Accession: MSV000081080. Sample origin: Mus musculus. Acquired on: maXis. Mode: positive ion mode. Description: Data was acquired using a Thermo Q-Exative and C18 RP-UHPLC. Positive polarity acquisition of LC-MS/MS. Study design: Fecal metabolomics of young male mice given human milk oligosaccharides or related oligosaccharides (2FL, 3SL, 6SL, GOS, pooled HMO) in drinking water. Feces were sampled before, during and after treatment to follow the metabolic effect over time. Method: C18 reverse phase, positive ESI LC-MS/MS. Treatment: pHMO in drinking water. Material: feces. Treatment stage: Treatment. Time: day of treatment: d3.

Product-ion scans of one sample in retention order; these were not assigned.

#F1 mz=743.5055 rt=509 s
- 50-100%: 743.5009
- 4-15%: 133.0890; 233.1837
- 0-4%: 103.0405; 103.0788; 108.0913; 137.1072; 157.1301; 158.9680; 175.1370; 201.1190; 209.1107; 230.1341; 258.1662; 313.2086; 418.2744; 447.3062; 497.3073; 622.1543; 651.4012; 714.5002; 740.4816

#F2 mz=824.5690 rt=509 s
- 50-100%: 824.5674
- 4-15%: 157.1052; 186.1299; 822.0428; 823.0546
- 0-4%: 89.0662; 108.0914; 117.0928; 175.1373; 233.1827; 255.1628; 390.3491; 399.2007; 408.3645; 421.2133; 458.1952; 697.4907; 756.4880; 820.5599; 821.2058; 822.1061; 822.6420

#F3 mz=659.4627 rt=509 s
- 50-100%: 117.0558; 157.1267; 273.1409; 343.2309; 389.2245; 447.2729; 521.3309; 563.3477
- 15-50%: 117.1005; 133.0890; 307.2700; 315.1986; 375.2852; 389.2641; 505.3563; 513.3546; 549.3760; 564.3627; 605.9130; 607.4310; 628.9961; 657.4642

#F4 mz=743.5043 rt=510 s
- 50-100%: 743.5034
- 4-15%: 714.4947
- 0-4%: 87.0458; 99.0835; 101.0822; 103.0409; 117.0912; 157.1050; 175.1367; 186.1123; 255.1626; 291.2215; 389.2551; 419.2355; 634.0813; 650.4348; 651.4153; 669.1596; 676.8646; 705.4885; 709.4493; 715.5015

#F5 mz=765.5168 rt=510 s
- 50-100%: 765.5155
- 0-4%: 87.0458; 103.0418; 117.0943; 175.1407; 177.1165; 186.1279; 191.1304; 233.1819; 251.1896; 293.2163; 331.2212; 347.1772; 389.2634; 390.2662; 405.2165; 447.3085; 736.5043; 737.0207; 737.5226; 753.4821; 761.7577

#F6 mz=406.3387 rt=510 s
- 50-100%: 360.3334
- 15-50%: 361.3363; 406.3402
- 4-15%: 120.0562; 145.9897; 199.0352; 211.1594; 227.0741; 232.9957; 249.1835; 258.2074; 261.0487; 263.1116; 289.2200; 295.2145; 327.2437; 357.1959; 359.3014; 360.3806; 361.1708; 363.1608; 404.4086

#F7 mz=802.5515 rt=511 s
- 50-100%: 802.5541
- 4-15%: 117.0926; 175.1367; 363.2156; 389.2549; 769.5093
- 0-4%: 173.1074; 186.1258; 233.1873; 249.1207; 292.1926; 305.1571; 447.3010; 474.3260; 537.3369; 538.3525; 545.3740; 699.1926; 757.4949; 770.5316; 794.5031; 798.5571

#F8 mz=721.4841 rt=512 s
- 50-100%: 721.4828
- 0-4%: 87.0476; 99.0828; 108.0891; 115.0779; 117.0945; 157.1261; 175.1319; 197.1394; 233.1815; 315.1897; 375.2043; 375.2396; 389.2601; 505.3434; 549.3254; 665.4111; 665.4723; 692.4857; 692.9878; 718.1433; 719.2551

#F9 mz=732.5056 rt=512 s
- 50-100%: 87.0449; 103.0432; 115.0793; 117.0950; 147.0667; 201.1173; 361.1888; 477.2733; 535.3201; 593.3681; 637.4191; 651.4085; 700.9651; 709.4443; 728.8129; 729.4763; 730.4781
- 15-50%: 205.1106; 233.1774; 286.1392; 419.2311; 728.9611

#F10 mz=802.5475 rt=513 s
- 50-100%: 802.5442
- 4-15%: 117.0946; 119.0879; 134.0897; 140.0735; 175.1330; 177.0807; 177.1178; 186.1216; 251.1971; 258.8191; 391.2024; 563.3934; 692.7888; 758.1730; 778.4397; 791.5176; 799.5123; 800.0319; 800.1710; 800.5059; 800.8629

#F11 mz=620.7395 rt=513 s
- 50-100%: 620.7314
- 15-50%: 540.0101
- 4-15%: 79.0689; 115.0758; 117.0908; 144.0804; 157.1236; 185.0786; 327.2229; 351.9594; 352.9468; 371.2445; 393.9713; 425.2532; 477.9888; 505.3484; 513.3011; 542.3320; 553.3066; 558.0146; 591.1373; 602.0186

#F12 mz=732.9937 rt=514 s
- 50-100%: 100.9958; 117.0933; 205.1068; 361.1817; 419.2305; 478.2644; 674.1115; 709.4402; 730.4548
- 15-50%: 103.0404; 118.0901; 197.1543; 206.1406; 252.1612; 444.8146; 447.2927; 487.3174; 585.3419; 593.3479; 651.3934; 699.4565; 730.1464

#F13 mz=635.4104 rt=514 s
- 50-100%: 635.4062
- 15-50%: 117.0904; 118.0966; 226.9530; 313.2041; 371.2348; 505.3348; 591.7175; 632.9100
- 4-15%: 89.0613; 143.1108; 164.9316; 175.1493; 375.2157; 375.2488; 387.0704; 447.2917; 457.9751; 484.2940; 563.3729; 621.4229; 633.2902

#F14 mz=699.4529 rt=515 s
- 50-100%: 699.4514
- 4-15%: 115.0728; 117.0897; 133.0881; 158.9668; 291.2135; 331.2052; 670.4464; 670.9560
- 0-4%: 101.0990; 226.9499; 339.1875; 353.6876; 371.2252; 382.2184; 448.2592; 498.8213; 505.2949; 588.6798; 617.4566; 644.0803; 671.4565

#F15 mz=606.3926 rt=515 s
- 50-100%: 606.3858
- 4-15%: 115.0756; 117.0926; 118.0351; 233.1815; 313.1920; 346.8937; 371.2422; 375.2216; 389.2532; 404.2596; 411.2363; 437.2283; 448.2880; 491.2961; 545.3457; 551.3544; 551.7026; 579.3788; 603.4106; 603.6929; 604.0382

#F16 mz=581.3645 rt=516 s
- 50-100%: 581.3577
- 15-50%: 99.0783; 103.0371; 166.0555; 180.8929; 215.1606; 301.1337; 313.1911; 331.1910; 371.2405; 380.2415; 389.2473; 393.2037; 447.2889; 451.2426; 468.7852; 469.2802; 527.3157; 556.3412; 562.0231; 578.0323; 579.3509

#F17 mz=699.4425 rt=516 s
- 50-100%: 699.4434
- 4-15%: 117.0902
- 0-4%: 108.0884; 115.0718; 117.0516; 175.1309; 313.1917; 327.2300; 331.1670; 389.2093; 389.2366; 419.2364; 429.2296; 447.2833; 505.3058; 563.3348; 621.3736; 644.7508; 661.4237; 661.9436; 670.4390; 697.4626

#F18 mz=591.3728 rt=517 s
- 50-100%: 591.3694
- 4-15%: 68.9734; 111.0683; 117.0872; 166.0840; 175.1349; 349.1724; 353.1970; 359.1733; 380.2401; 389.2415; 393.2108; 447.2796; 451.2495; 466.7921; 476.2716; 505.3305; 561.3539; 566.6724; 581.3352; 588.6622; 589.3726

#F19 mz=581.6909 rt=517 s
- 50-100%: 117.0892; 393.2042; 447.2828; 451.2444; 579.3392; 581.6893
- 15-50%: 100.0827; 102.0673; 115.0761; 166.0891; 177.1118; 225.8848; 233.1710; 301.1299; 389.2391; 400.8716; 448.2766; 450.4533; 469.2773; 505.3045; 527.3177; 531.3212

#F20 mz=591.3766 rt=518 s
- 50-100%: 591.3745
- 4-15%: 87.0442; 88.9950; 90.9770; 99.0775; 117.0885; 126.0245; 144.0746; 174.0878; 184.8837; 210.0287; 217.1201; 312.1551; 331.2000; 371.2362; 389.2480; 390.2504; 437.2236; 448.2886; 476.7735; 495.2616; 589.0272

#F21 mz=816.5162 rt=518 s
- 50-100%: 816.5178
- 4-15%: 175.1342; 247.1472; 788.0107
- 0-4%: 100.9862; 117.0926; 160.0359; 188.0897; 233.1682; 244.1605; 313.1936; 429.2759; 445.2670; 447.2834; 533.3058; 678.7160; 749.7531; 753.5028; 780.5062; 787.5095; 788.5269; 813.5300

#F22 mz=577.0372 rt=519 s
- 50-100%: 577.0326
- 15-50%: 393.2018
- 4-15%: 103.0425; 157.1224; 177.1102; 255.1544; 270.0925; 301.1386; 302.1389; 322.6773; 327.2212; 373.2215; 381.2915; 389.2375; 425.2449; 426.7563; 447.2854; 455.2661; 476.2938; 509.2887; 573.9976; 574.3543

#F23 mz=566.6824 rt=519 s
- 50-100%: 566.6750
- 15-50%: 99.0281; 115.0755; 313.1920; 331.1873; 331.2091; 353.1242; 389.2483; 447.2782; 447.7598; 505.3152; 534.8219; 563.3572
- 4-15%: 195.1146; 210.0373; 280.2722; 283.2654; 350.7597; 369.2251; 409.2600; 438.2605; 562.3528

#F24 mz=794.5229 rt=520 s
- 50-100%: 794.5249
- 4-15%: 447.2944
- 0-4%: 89.0569; 108.0859; 115.0767; 117.0882; 131.0726; 157.1257; 289.1377; 347.1739; 389.2564; 521.2996; 695.4312; 710.4362; 753.4617; 758.5035; 765.5259; 766.0117; 766.5276; 787.5478; 791.5056; 791.8618

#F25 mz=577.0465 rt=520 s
- 50-100%: 577.0464
- 15-50%: 389.2495
- 4-15%: 118.0971; 124.0797; 126.9886; 151.0843; 233.1732; 266.9155; 301.1399; 309.1448; 313.1971; 354.2269; 418.2545; 435.2629; 512.8172; 539.2957; 553.0250; 563.8681; 565.7012; 567.7836; 574.3442; 575.3770

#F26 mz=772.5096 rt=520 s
- 50-100%: 772.5077
- 0-4%: 103.0404; 108.0868; 117.0914; 157.1035; 160.0443; 166.1234; 233.1770; 291.2281; 313.1998; 419.2273; 476.2974; 525.3358; 563.3395; 698.5745; 723.3597; 743.5140; 744.0126; 745.0160; 767.4778; 769.4976; 770.5015

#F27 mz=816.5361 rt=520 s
- 50-100%: 816.5366
- 4-15%: 157.1071; 343.2233; 389.2520; 797.4846
- 0-4%: 117.0923; 119.0713; 186.1216; 187.1270; 345.2118; 347.1648; 377.2094; 479.2826; 531.6746; 661.4448; 679.4625; 739.4457; 756.0089; 787.5812; 788.5270; 788.5616; 814.5291

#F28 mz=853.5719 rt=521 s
- 50-100%: 853.5715
- 4-15%: 108.0871; 117.0949; 175.1294; 389.2543; 447.2928; 697.4285; 816.5538; 850.5773
- 0-4%: 99.0815; 136.0635; 186.1222; 206.1388; 266.0652; 291.2192; 302.7087; 371.2426; 389.3205; 639.3843; 678.6628; 728.5235; 813.5105

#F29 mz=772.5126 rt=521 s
- 50-100%: 772.5125
- 0-4%: 87.0483; 101.0606; 117.0943; 137.1083; 157.1246; 175.1345; 303.1475; 383.2150; 383.8457; 389.2529; 419.2262; 505.3354; 561.3665; 593.3806; 651.3973; 711.4879; 743.5131; 744.5098; 748.1626; 770.2866; 770.5293

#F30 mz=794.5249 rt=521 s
- 50-100%: 794.5253
- 0-4%: 73.9372; 103.0399; 108.0864; 115.0766; 157.1212; 186.1227; 233.1789; 255.1615; 331.2054; 347.1685; 419.2598; 503.3177; 563.3871; 579.3365; 637.4091; 661.3804; 667.4212; 695.4308; 765.5240; 767.0304; 791.4879
